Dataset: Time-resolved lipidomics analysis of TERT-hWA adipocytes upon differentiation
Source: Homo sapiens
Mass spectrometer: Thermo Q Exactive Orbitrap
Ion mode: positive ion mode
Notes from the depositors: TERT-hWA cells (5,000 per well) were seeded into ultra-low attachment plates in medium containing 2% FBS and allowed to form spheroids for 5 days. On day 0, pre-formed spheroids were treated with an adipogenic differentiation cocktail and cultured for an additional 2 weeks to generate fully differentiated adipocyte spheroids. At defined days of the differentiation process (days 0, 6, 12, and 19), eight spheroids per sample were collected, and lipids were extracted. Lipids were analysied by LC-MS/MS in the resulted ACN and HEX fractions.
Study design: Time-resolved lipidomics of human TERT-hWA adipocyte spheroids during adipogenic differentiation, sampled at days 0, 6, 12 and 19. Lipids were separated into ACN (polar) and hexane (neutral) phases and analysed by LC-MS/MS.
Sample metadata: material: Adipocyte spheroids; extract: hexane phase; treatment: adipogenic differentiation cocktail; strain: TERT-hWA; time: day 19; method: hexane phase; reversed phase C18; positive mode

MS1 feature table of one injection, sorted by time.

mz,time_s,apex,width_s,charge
727.5859,949,1.1e5,19,-
723.6338,949,8.0e4,11,-
388.2546,949,5.4e4,466,-
283.1514,949,4.5e4,40,-
267.1206,949,4.3e4,53,-
821.7229,952,1.1e5,16,-
549.4885,952,9.7e4,40,-
422.3268,952,8.4e4,439,-
571.4352,952,5.8e4,56,-
352.2335,952,3.7e4,19,-
815.6745,955,1.5e5,29,1
810.7188,955,1.1e5,32,-
701.4093,955,6.5e4,96,-
812.7341,957,2.1e5,13,1
893.7229,957,9.9e4,80,1
563.8224,957,4.2e4,37,-
889.7693,960,5.8e4,75,-
541.4511,960,3.8e4,29,-
391.1075,963,4.7e4,53,-
672.7785,963,4.1e4,16,-
857.6634,965,1.4e5,21,1
883.6780,965,1.3e5,32,1
468.8155,965,6.3e4,236,-
366.2642,965,4.6e4,43,-
888.7139,965,4.6e4,11,-
312.2531,965,4.3e4,32,-
888.7658,968,1.1e5,107,-
478.1786,968,5.0e4,330,-
266.1965,968,4.8e4,45,-
258.2068,968,4.4e4,27,-
809.6072,971,6.4e4,24,-
615.4879,971,5.1e4,161,-
529.4625,973,7.6e4,16,-
514.8762,973,5.5e4,123,-
794.7237,976,2.0e5,21,1
793.6329,976,1.7e5,29,1
1105.8630,976,9.5e4,19,1
437.3627,976,8.7e4,19,-
456.2305,976,4.6e4,80,-
666.6880,976,4.5e4,21,-
359.8591,976,4.2e4,21,-
974.8130,976,3.9e4,21,-
338.2689,976,3.9e4,21,-
780.7078,979,1.2e5,19,1
710.5786,979,7.5e4,13,-
300.2170,979,5.4e4,128,-
816.7101,979,4.6e4,19,-
285.2427,979,4.5e4,61,-
276.2173,979,4.0e4,29,-
647.5590,981,1.6e5,16,1
642.6039,981,9.5e4,16,-
820.7393,981,7.1e4,11,-
505.3647,981,5.9e4,59,-
860.6820,981,5.4e4,11,-
356.3889,981,4.8e4,190,-
906.8254,981,4.7e4,48,-
470.2460,981,4.4e4,29,-
332.3314,981,4.3e4,45,-
262.1652,984,5.5e4,434,-
964.7858,984,4.7e4,27,-
283.1904,984,3.9e4,32,-
814.6932,987,8.2e4,48,-
276.8787,987,6.7e4,746,-
269.1748,987,5.9e4,396,-
299.2583,987,4.2e4,29,-
303.2897,987,3.9e4,48,-
411.3473,989,6.1e4,19,-
672.7787,989,4.7e4,21,-
265.1802,989,4.5e4,93,-
820.7795,989,4.1e4,24,-
332.8403,992,4.1e4,13,-
776.6772,995,6.9e4,16,-
438.3495,995,4.5e4,53,-
538.8003,997,5.8e4,169,-
283.1515,997,4.6e4,16,-
385.2355,997,4.4e4,21,-
366.2645,997,4.3e4,21,-
263.0818,997,4.0e4,29,-
911.7080,1000,5.4e4,11,-
886.7680,1000,5.2e4,88,-
267.1207,1000,4.7e4,32,-
285.1313,1000,4.5e4,19,-
745.5753,1003,2.2e5,16,1
478.8443,1003,1.9e5,781,-
920.3126,1003,1.6e5,13,1
752.6774,1003,1.3e5,19,-
394.3017,1003,5.9e4,96,-
571.4358,1003,5.4e4,37,-
311.1470,1003,4.5e4,43,-
332.9995,1003,3.8e4,32,-
299.1104,1005,2.1e5,507,-
913.7273,1005,9.8e4,32,1
737.5742,1008,2.0e5,16,1
317.1152,1008,1.6e5,179,-
732.6178,1008,1.5e5,13,1
698.6304,1008,1.2e5,24,-
293.1732,1008,6.0e4,377,-
335.1749,1008,5.6e4,93,-
271.0331,1008,5.3e4,37,-
269.0746,1008,4.8e4,101,-
391.1075,1008,4.7e4,35,-
777.8135,1008,4.7e4,134,-
359.8592,1008,4.4e4,24,-
427.8471,1011,6.0e4,174,-
253.1423,1011,4.3e4,88,-
439.8723,1011,4.0e4,19,-
819.6488,1013,7.6e4,43,-
846.6686,1013,6.1e4,13,-
252.2173,1013,4.2e4,19,-
316.2122,1013,3.8e4,19,-
755.6169,1016,9.3e4,35,1
606.7882,1019,5.2e4,24,-
750.6617,1021,1.1e5,56,1
859.6776,1021,5.7e4,19,-
563.3705,1021,4.7e4,38,-
874.7867,1024,1.9e5,11,1
804.7076,1024,1.9e5,14,1
863.6351,1024,1.5e5,14,-
860.7711,1024,1.0e5,11,-
832.7409,1024,9.4e4,11,-
519.4412,1024,8.8e4,11,-
378.9007,1024,8.7e4,733,-
462.1471,1024,5.8e4,166,-
288.1807,1024,4.5e4,40,-
861.6937,1027,7.8e4,11,-
918.8122,1027,7.0e4,56,1
393.2880,1027,6.2e4,40,-
332.3314,1027,5.3e4,75,-
289.1413,1027,4.7e4,75,-
866.7235,1029,2.2e5,14,1
871.6795,1029,1.7e5,14,1
886.6974,1029,7.5e4,40,-
762.8200,1029,5.8e4,297,-
429.3193,1029,5.4e4,139,-
911.7078,1029,5.2e4,22,-
920.8270,1032,5.6e4,59,-
465.3776,1032,5.6e4,437,-
308.2070,1032,4.4e4,19,-
848.7695,1035,1.3e5,30,1
822.7530,1035,9.6e4,16,-
834.7544,1035,7.4e4,24,-
331.2231,1035,6.7e4,249,-
808.7411,1035,5.2e4,11,-
1160.9130,1035,5.0e4,22,-
322.2226,1035,4.7e4,38,-
272.2223,1035,4.5e4,64,-
840.7078,1037,2.3e5,19,1
764.7492,1037,7.8e4,22,-
253.2163,1037,6.0e4,365,-
780.7074,1037,6.0e4,11,-
450.3583,1037,5.5e4,230,-
604.7907,1037,4.6e4,46,-
845.6639,1040,1.6e5,19,1
837.6391,1043,2.2e5,32,1
301.1619,1043,6.1e4,354,-
880.7182,1048,2.2e5,13,1
885.6705,1048,1.7e5,13,1
368.8832,1048,5.0e4,32,-
271.2270,1048,4.7e4,86,-
563.8222,1048,4.7e4,43,-
886.7684,1048,4.6e4,32,-
332.0058,1048,4.4e4,29,-
283.2262,1048,4.4e4,118,-
276.1193,1048,4.2e4,24,-
733.5756,1051,2.3e5,16,1
913.6701,1051,1.4e5,13,-
425.2152,1051,8.8e4,440,-
348.9904,1051,8.6e4,238,-
672.7779,1051,4.8e4,54,-
702.8641,1054,2.0e5,563,-
994.3312,1054,8.2e4,11,-
429.2614,1054,4.9e4,35,-
356.3889,1054,4.3e4,32,-
809.6641,1056,2.2e5,22,1
359.2406,1056,1.7e5,421,-
825.6386,1056,6.2e4,16,-
442.3026,1056,5.4e4,32,-
701.4095,1056,5.3e4,40,-
887.6530,1059,1.4e5,16,1
709.8256,1059,6.2e4,550,-
311.1469,1059,4.9e4,48,-
359.8593,1059,4.7e4,38,-
253.1419,1059,4.6e4,30,-
455.3138,1059,4.2e4,22,-
288.2171,1059,3.7e4,16,-
1129.3186,1062,2.4e5,11,1
257.1361,1062,1.0e5,459,-
274.8815,1062,9.4e4,905,-
269.0746,1062,4.7e4,40,-
393.2987,1064,2.2e5,241,1
1128.3179,1064,1.9e5,14,-
799.6221,1064,9.4e4,14,-
301.9005,1064,7.4e4,746,-
335.1749,1064,6.1e4,40,-
271.1154,1064,6.1e4,431,-
604.7907,1064,5.6e4,27,-
606.7876,1064,5.4e4,43,-
896.7965,1064,4.7e4,13,-
337.2351,1064,4.6e4,40,-
299.1468,1067,6.5e4,399,-
